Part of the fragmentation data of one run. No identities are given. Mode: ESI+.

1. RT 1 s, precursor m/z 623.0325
623.0320 100
540.0039 70
477.9855 25
558.0152 19
393.9642 15
475.9896 14
455.9817 13
415.9655 10
413.9689 9
541.0070 9
331.9436 8
351.9528 6
289.9312 4

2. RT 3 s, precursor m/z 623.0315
623.0317 100
540.0032 68
477.9851 27
558.0164 22
475.9898 14
393.9634 12
455.9826 12
413.9714 8
415.9664 7
541.0052 7
331.9450 7
457.9786 5
289.9306 5
351.9486 4

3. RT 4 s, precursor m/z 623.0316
623.0314 100
540.0040 78
477.9840 27
558.0154 23
475.9911 15
393.9625 15
455.9824 13
415.9653 10
413.9721 9
541.0081 9
331.9422 6
351.9503 5
289.9330 5
457.9774 5
373.9565 4

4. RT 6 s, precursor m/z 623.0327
623.0320 100
540.0043 71
477.9863 27
558.0148 21
393.9626 15
475.9893 14
455.9813 13
541.0063 10
415.9664 9
413.9710 9
331.9443 6
351.9507 5
457.9797 5
289.9295 5
478.9776 4

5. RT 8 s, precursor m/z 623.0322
623.0328 100
540.0046 77
477.9851 29
558.0157 24
475.9886 15
393.9655 14
455.9848 13
413.9714 10
541.0069 10
415.9695 9
331.9430 6
353.9478 5
457.9791 4
351.9524 4
289.9326 4

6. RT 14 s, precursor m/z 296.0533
104.0786 100
86.0654 27
236.9756 14
296.0527 7
161.9731 7
105.0828 5
112.8680 4
71.0393 4
116.0421 3

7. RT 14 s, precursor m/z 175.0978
70.0320 100
130.0716 22
173.0714 13
116.0428 10
175.0973 7
71.0333 6
158.0685 5
98.0302 4
118.0591 3
111.0654 3
68.0159 3
84.0462 3
72.0465 3
131.0733 2
127.0636 2

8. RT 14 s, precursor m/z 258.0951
124.9736 100
124.0131 93
104.0786 77
184.0533 56
86.0656 26
98.9551 18
166.0406 15
125.0166 6
258.0956 4
105.0820 4
185.0564 3
118.0593 3
125.9780 2

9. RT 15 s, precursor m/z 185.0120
95.0306 100
138.0778 86
137.0829 61
70.0310 32
104.0782 30
123.0544 21
124.0385 19
121.0497 17
183.0925 15
124.9734 12
97.0453 9
122.0563 9
111.0287 8
139.0654 8
135.0683 7
120.0534 7
123.0279 7
141.0775 7
100.0460 7
94.0331 7
139.0819 7
81.0062 7
165.0842 7
98.0507 7
128.0432 6
124.0589 6
83.0266 6
82.0245 6

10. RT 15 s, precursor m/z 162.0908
162.0912 100
102.0631 89
103.0105 81
84.9977 67
104.0134 6
103.0654 4
86.0012 4
84.0134 3
60.0493 3
95.0201 2
83.0297 2

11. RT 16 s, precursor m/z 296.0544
104.0789 100
161.9735 36
236.9762 25
86.0654 23
117.9787 11
296.0535 10
112.8688 8
118.0607 7
116.0434 5
105.0831 5
114.8664 4
163.9738 4
71.0387 4
112.0595 4
70.0315 3
168.1254 2
119.0624 2

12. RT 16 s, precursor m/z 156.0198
110.0435 100
83.0292 59
95.0312 50
111.0636 42
82.0210 32
97.0458 26
70.0316 26
93.0146 24
113.0441 12
138.0639 10
154.1117 10
81.0115 9
156.0213 9
94.0175 8
72.0126 7
84.0160 7
112.0257 6
84.0510 6
112.0620 5
108.0131 5
96.0158 5

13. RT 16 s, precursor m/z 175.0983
70.0321 100
130.0730 24
116.0440 19
173.0717 12
158.0689 9
175.0989 6
118.0593 5
71.0342 4
111.0657 4
84.9956 4
98.0307 3
72.0472 3
99.0346 2

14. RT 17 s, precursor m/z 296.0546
104.0789 100
86.0661 31
161.9737 29
236.9781 21
117.9791 11
296.0547 9
112.0599 8
116.0445 8
118.0597 7
71.0399 6
105.0819 5
112.8688 5
181.1248 4
114.8666 4
70.0324 3
230.1233 2
162.9751 2
120.0581 2

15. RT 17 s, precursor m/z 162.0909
162.0910 100
102.0629 91
103.0106 71
84.9978 49
103.0642 5
84.0514 4
60.0455 4
84.0136 3
86.0002 2
116.0818 2

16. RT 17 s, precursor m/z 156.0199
110.0441 100
95.0311 70
83.0295 68
111.0643 58
93.0145 53
70.0317 41
82.0219 16
97.0481 13
156.0213 11
81.0139 11
154.1139 11
112.0266 10
113.0436 10
84.0500 9
85.0455 9
138.0662 8
84.0115 8
86.0310 7
109.0488 6
68.0168 6
72.0492 6
94.0182 6
66.0004 5
112.0628 5

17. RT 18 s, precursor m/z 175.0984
70.0323 100
130.0723 27
116.0439 12
173.0728 10
71.0346 7
158.0687 6
111.0634 5
175.0974 5
118.0603 4
71.0155 4
98.0314 4
84.0490 3
112.0619 3
84.0155 2

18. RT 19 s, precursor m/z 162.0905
162.0906 100
102.0627 83
103.0108 62
84.9974 55
104.0145 7
103.0645 6
84.0126 5
60.0466 4
98.0301 3
85.9994 2
58.0320 2
105.0151 2
79.0219 2

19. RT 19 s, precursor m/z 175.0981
70.0320 100
173.0706 23
130.0724 20
116.0435 15
111.0644 15
175.0978 8
158.0690 6
98.0304 6
114.0282 5
71.0343 5
71.0156 5
127.0601 5
113.0434 4
84.0516 4
97.0464 4
112.0585 4
128.0818 4
118.0597 3
72.0484 3
110.0330 2
159.0529 2
84.0144 2

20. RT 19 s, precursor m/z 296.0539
120.0545 100
116.0440 53
104.0787 52
166.0645 39
86.0656 34
161.9732 17
230.1222 14
70.0320 14
168.1285 14
121.0579 11
132.0762 11
236.9770 10
118.0593 8
131.0236 7
130.0242 7
103.0253 7
112.0593 6
104.0417 6
167.0676 5
258.1180 5
212.1106 5
84.0129 5
87.0141 5
117.0437 5
105.0825 5
147.0523 4
148.0376 4
276.1321 4

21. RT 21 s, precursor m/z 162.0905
162.0909 100
102.0626 83
103.0102 68
84.9973 42
120.0547 21
98.0308 18
84.0131 17
114.0634 6
79.0218 5
81.0378 5
70.0312 5
77.0056 4
116.0403 4
95.0195 4
103.0664 4
144.0436 4
84.0508 3
99.0349 3
96.0505 3
160.0766 3
116.0266 3
98.0688 3
91.0224 3
86.0296 3
146.0702 3
104.0120 3
160.0583 3
117.0320 2

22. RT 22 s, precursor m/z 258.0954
86.0657 100
124.0134 63
132.0768 58
124.9739 37
104.0788 26
184.0540 20
130.0246 16
84.0132 12
84.0497 9
98.9553 5
166.0417 5
138.0675 4
125.0162 4
114.0645 4
130.0611 4
112.0240 3
122.0339 2
155.0956 2
140.0462 2
258.0971 2

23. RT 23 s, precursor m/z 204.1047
84.9977 100
147.0321 25
144.0787 12
143.0463 11
128.0444 11
158.0967 9
98.0671 8
99.0153 6
202.0814 6
82.0331 6
204.1076 6
129.0500 6
84.0493 6
86.0306 5
189.0455 5
84.0141 5
70.0331 5
120.0538 4
138.0294 4
144.0421 4
148.0365 3
100.0458 3
98.0315 3
130.0395 3
145.0262 3
140.0444 3
85.9984 3
110.0326 3

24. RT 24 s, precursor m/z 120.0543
103.0257 100
77.0065 53
91.0241 37
105.0156 35
95.0196 20
120.0553 16
104.0307 8
102.0179 8
118.0382 8
92.0268 5
78.0100 4
93.0384 3
65.0057 3
96.0231 2
106.0195 2

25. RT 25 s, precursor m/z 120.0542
103.0257 100
77.0065 51
91.0239 44
105.0163 31
95.0197 23
120.0542 20
104.0287 16
118.0400 8
102.0184 8
78.0101 6
93.0395 4
92.0284 4
106.0196 3
117.0322 2
80.0189 2
65.0052 2

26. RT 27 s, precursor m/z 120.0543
103.0254 100
77.0064 53
91.0241 42
105.0166 30
120.0540 18
95.0201 17
104.0295 11
102.0184 9
118.0382 8
92.0274 6
93.0408 5
106.0199 3
78.0091 3
65.0054 3
117.0318 2
96.0234 2

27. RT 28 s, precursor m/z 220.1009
84.9976 100
124.0494 63
130.0394 51
97.9941 40
132.0198 39
158.0379 37
90.0245 30
142.0629 24
145.0527 24
157.0543 19
202.0886 19
95.0194 18
159.0425 17
184.0768 17
177.0453 15
144.0783 15
69.9954 13
96.0515 12
70.0322 9
86.0011 9
108.0177 9
84.0497 8
176.0535 8
201.0474 8
134.0338 8
175.0669 8
150.0318 8
185.0605 8

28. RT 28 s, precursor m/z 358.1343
127.0068 100
185.0782 62
255.0651 47
314.1422 30
120.0540 23
186.0846 21
153.0252 20
125.9988 14
213.0514 12
195.0398 10
166.0645 9
96.9990 9
181.0233 8
184.0696 6
128.0087 6
147.0321 6
256.0695 5
315.1447 5
143.0035 5
129.0023 5
271.0611 5
179.0601 4
223.0380 3
121.0553 3
130.0247 3
257.0616 3
187.0814 3
129.0294 3

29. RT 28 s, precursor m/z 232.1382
84.9974 100
162.0438 22
84.0133 15
108.0165 11
144.0781 10
232.1374 9
173.0592 9
161.0375 7
130.0250 5
188.0610 4
86.0013 4
84.0496 4
216.1021 3
129.0542 3
107.0094 3
86.0651 2
135.0308 2
170.0965 2

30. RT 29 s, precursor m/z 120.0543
103.0258 100
77.0064 54
91.0243 32
105.0168 30
95.0199 26
120.0540 15
104.0295 13
102.0176 9
118.0380 8
78.0096 5
92.0270 4
96.0234 3
106.0204 3
65.0041 2
93.0412 2

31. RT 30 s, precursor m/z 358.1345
127.0069 100
185.0783 64
255.0656 45
120.0544 41
314.1422 27
186.0852 21
153.0254 18
166.0645 15
125.9987 13
195.0404 10
213.0510 10
96.9988 8
181.0225 8
143.0030 8
256.0683 7
184.0706 7
130.0245 6
147.0317 6
128.0084 6
271.0627 5
129.0027 5
121.0561 4
315.1443 4
179.0584 3
223.0374 3
187.0745 3
257.0636 3
124.9901 2

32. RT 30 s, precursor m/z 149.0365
103.0262 100
84.0132 90
77.0066 39
105.0160 33
79.0233 26
91.0239 22
95.0191 13
85.0155 7
84.0502 7
104.0284 6
124.0611 6
93.0394 6
107.0222 5
118.0383 4
106.0227 4
130.0218 4
121.0389 4
119.0458 4
78.0111 3
92.0317 3
94.0373 3
96.0249 3
110.0349 3
128.0379 2
98.0432 2
107.0483 2
147.0668 2
120.0540 2

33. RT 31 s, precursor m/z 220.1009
124.0500 100
132.0197 47
97.9943 45
130.0404 42
145.0530 36
158.0376 33
202.0877 32
142.0627 31
90.0246 31
95.0199 26
84.9974 22
69.9953 22
184.0777 19
177.0459 17
96.0512 15
186.0684 14
108.0396 13
137.0831 12
157.0530 12
104.0779 11
67.0210 9
175.0673 9
113.0327 9
85.0349 8
220.1026 8
173.0515 8
125.0537 7
119.0458 7

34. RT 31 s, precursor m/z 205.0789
118.0385 100
146.0364 100
144.0566 41
143.0490 40
132.0558 28
142.0412 23
170.0390 19
115.0272 18
130.0400 16
188.0510 15
159.0695 14
117.0315 11
147.0394 9
91.0241 8
119.0420 8
145.0599 4
155.0378 4
160.0596 3
116.0319 3
131.0436 2
133.0581 2
171.0422 2

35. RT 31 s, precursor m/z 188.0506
118.0385 100
143.0490 69
146.0367 35
115.0272 32
144.0559 27
142.0411 22
91.0242 17
117.0317 14
170.0387 11
119.0415 9
116.0331 8
155.0378 5
140.1017 3
147.0395 3
145.0581 3

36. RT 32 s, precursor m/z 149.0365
103.0256 100
84.0133 81
77.0064 56
91.0245 32
105.0158 28
95.0199 19
79.0228 16
85.0166 12
104.0283 10
118.0364 10
124.0620 10
102.0229 8
92.0278 8
84.9988 7
84.0498 6
80.0184 6
107.0215 6
130.0245 5
119.0415 5
123.0633 4
78.0099 4
94.0411 3
93.0394 3
96.0244 3
106.0397 3
108.0404 3
121.0566 3
85.0520 2

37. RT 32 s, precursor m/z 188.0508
118.0384 100
143.0490 70
115.0271 35
146.0363 34
144.0562 28
142.0412 23
91.0240 18
117.0322 15
170.0389 13
119.0418 9
116.0326 7
155.0379 4
147.0397 4
145.0599 3
127.0287 3
128.0243 2

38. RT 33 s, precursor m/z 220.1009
124.0497 100
97.9944 52
145.0521 41
202.0886 38
132.0195 36
142.0621 34
95.0201 33
90.0248 33
158.0382 27
130.0405 27
184.0766 24
113.0326 16
85.0347 14
69.9955 13
177.0452 12
186.0691 11
175.0656 11
160.0176 11
120.0545 10
201.0493 10
96.0512 9
220.1045 9
108.0400 9
157.0541 8
185.0620 8
156.0797 8
72.0118 8
116.0074 7

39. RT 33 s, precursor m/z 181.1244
70.0318 100
149.0475 16
112.0596 15
167.0605 11
71.0358 5
136.0513 3
163.1004 3
124.0496 3
137.0832 3
149.0853 3
165.0540 2

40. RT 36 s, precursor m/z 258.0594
124.9740 100
104.0783 68
184.0533 57
124.0137 52
86.0651 46
84.0128 41
175.0657 35
176.0729 30
84.9979 25
135.0429 18
98.9547 15
166.0414 15
125.0447 12
242.1359 12
84.0498 11
144.0774 10
130.0222 9
198.0939 8
214.0805 8
116.0435 8
256.1216 8
197.1078 7
105.0833 7
193.1188 7
132.0755 7
83.0296 7
197.0730 6
102.0267 6

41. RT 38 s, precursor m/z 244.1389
84.9976 100
185.0606 19
83.0178 12
144.0783 7
244.1371 6
158.0385 5
101.0309 5
86.0015 5
146.0006 3
141.0787 3
242.0834 3
197.1096 3
201.0842 3
202.0815 3
86.0665 3
114.0292 3
84.0496 2
130.0400 2
84.0184 2
187.0771 2
186.0631 2
86.0295 2

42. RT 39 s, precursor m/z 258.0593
175.0663 100
124.9736 98
84.9974 87
176.0735 79
86.0651 73
184.0533 63
104.0783 58
124.0139 53
84.0139 52
135.0420 22
242.1376 19
132.0766 17
197.0729 17
98.9548 16
94.9835 16
144.0776 15
130.0255 13
200.9374 12
197.1093 12
125.0452 11
181.1133 11
84.0492 10
115.0472 10
136.0496 10
86.0292 10
177.0789 9
97.0473 8
152.0874 8

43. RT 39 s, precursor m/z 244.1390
84.9974 100
185.0605 17
83.0182 13
144.0778 7
101.0306 6
244.1385 6
86.0011 5
242.0843 5
158.0386 4
84.0498 3
201.0829 3
197.1097 2
145.9998 2
129.0533 2
130.0404 2

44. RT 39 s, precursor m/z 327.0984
121.0135 100
108.0163 31
107.0085 29
327.0991 22
264.1096 15
111.0167 13
93.0029 9
292.1065 9
132.0560 8
122.0153 8
120.0537 6
246.0973 4
65.0045 4
166.0638 4
178.0641 4
181.1148 3
105.0428 3
112.0130 3
162.0692 3
161.0469 2
244.0787 2
130.0232 2
143.0323 2
180.0468 2
188.0521 2

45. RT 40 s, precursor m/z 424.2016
188.0509 100
220.1009 66
202.0889 22
146.0365 21
205.0790 16
184.0766 12
189.0542 12
90.0247 8
221.1040 7
242.0845 6
159.0697 6
144.0568 4
116.0073 3
147.0408 3
160.0716 3
206.0806 2
124.0500 2
203.0924 2
142.0618 2

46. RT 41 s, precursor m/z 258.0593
175.0659 100
176.0729 55
84.9973 48
124.9740 47
104.0789 41
86.0659 29
84.0131 28
184.0529 27
124.0138 22
125.0455 13
135.0451 12
94.9831 11
166.0405 10
151.0631 9
211.1249 9
98.9559 9
70.0319 9
242.1320 8
85.0451 8
130.0257 8
144.0770 8
213.9679 7
177.0772 7
84.0512 6
132.0772 5
115.0477 5
146.0373 5
198.0918 5

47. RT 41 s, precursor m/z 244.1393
84.9973 100
83.0182 13
185.0609 12
144.0779 7
244.1387 7
86.0007 6
101.0315 4
242.0831 3
158.0368 3
187.0753 3
84.0507 3
202.0798 2
197.1089 2

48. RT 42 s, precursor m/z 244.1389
84.9977 100
185.0602 11
83.0180 11
144.0779 7
244.1378 6
84.0497 5
101.0310 5
86.0662 4
158.0375 3
187.0768 3
130.0392 3
86.0006 3
201.0853 2

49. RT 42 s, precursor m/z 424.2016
188.0511 100
220.1010 64
146.0366 24
202.0894 19
205.0790 16
184.0769 13
189.0544 13
90.0249 10
221.1040 6
242.0854 6
159.0698 5
144.0568 5
116.0075 4
124.0500 4
142.0621 3
170.0388 2
206.0807 2
203.0927 2
147.0398 2

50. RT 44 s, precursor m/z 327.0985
121.0129 100
108.0162 33
107.0087 25
327.0977 22
111.0161 17
93.0035 12
122.0171 7
65.0057 4
156.1151 4
153.1153 3
188.0512 3
146.0363 3
181.1139 2
157.1138 2
197.0758 2
120.0557 2

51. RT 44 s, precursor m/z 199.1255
153.1157 100
199.1253 59
70.0320 22
85.0454 16
174.0461 15
135.0309 11
147.0324 9
95.0295 9
119.0223 8
154.1186 8
91.0238 8
107.0077 8
111.0641 5
119.0440 5
107.0281 4
134.0421 4
115.0593 4
97.0454 4
148.0531 3
151.0711 3
68.0152 3
120.0196 3
185.0524 3
179.0968 3
173.0521 3
84.0499 3
181.1124 3
68.9996 3

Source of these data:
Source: Agaricus californicus
Instrument: impact HD
Extract: methanol
Material: mushroom fruiting body tissue
Setting: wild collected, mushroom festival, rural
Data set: Mount Pisgah Mushrooms 2019 Samples
